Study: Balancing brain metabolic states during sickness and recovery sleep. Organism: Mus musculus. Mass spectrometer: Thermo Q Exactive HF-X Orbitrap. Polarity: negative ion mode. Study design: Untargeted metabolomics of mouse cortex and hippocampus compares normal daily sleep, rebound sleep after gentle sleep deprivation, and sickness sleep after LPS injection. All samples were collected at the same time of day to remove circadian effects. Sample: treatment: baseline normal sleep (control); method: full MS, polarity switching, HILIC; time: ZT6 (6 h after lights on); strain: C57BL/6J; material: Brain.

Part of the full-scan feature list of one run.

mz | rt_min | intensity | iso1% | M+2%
172.063 | 4.56 | 1.9e5 | - | -
121.040 | 4.56 | 1.8e5 | - | -
161.083 | 4.56 | 1.8e5 | - | -
160.052 | 4.56 | 1.7e5 | - | -
207.012 | 4.56 | 1.6e5 | - | -
146.036 | 4.56 | 1.5e5 | - | -
216.089 | 4.56 | 1.4e5 | - | -
200.094 | 4.56 | 1.4e5 | - | -
152.046 | 4.56 | 1.3e5 | - | -
283.264 | 4.58 | 2.9e6 | - | -
240.040 | 4.58 | 1.4e5 | - | -
221.082 | 4.58 | 1.3e5 | - | -
312.172 | 4.58 | 1.3e5 | - | -
135.063 | 4.60 | 1.0e6 | - | -
135.079 | 4.60 | 9.9e5 | - | -
103.040 | 4.60 | 7.1e5 | - | -
527.158 | 4.60 | 2.2e5 | - | -
198.062 | 4.60 | 1.4e5 | - | -
135.074 | 4.60 | 1.3e5 | - | -
278.129 | 4.62 | 2.5e6 | 12 | 46
171.139 | 4.62 | 1.8e6 | - | -
265.148 | 4.62 | 1.3e6 | - | -
112.985 | 4.62 | 9.3e5 | - | -
177.022 | 4.62 | 7.9e5 | 7 | -
179.056 | 4.62 | 6.7e5 | - | -
354.140 | 4.62 | 6.3e5 | - | -
383.099 | 4.62 | 5.7e5 | - | -
195.087 | 4.62 | 3.5e5 | - | -
166.051 | 4.62 | 2.8e5 | - | -
108.045 | 4.62 | 2.3e5 | - | -
221.029 | 4.62 | 2.0e5 | - | -
353.144 | 4.62 | 1.9e5 | - | -
346.154 | 4.62 | 1.7e5 | - | -
357.103 | 4.62 | 1.6e5 | - | -
260.129 | 4.62 | 1.5e5 | - | -
315.102 | 4.62 | 1.4e5 | - | -
353.200 | 4.62 | 1.3e5 | - | -
85.029 | 4.64 | 2.2e6 | 5 | 4
69.035 | 4.64 | 1.7e6 | 5 | -
89.024 | 4.64 | 1.5e6 | 6 | -
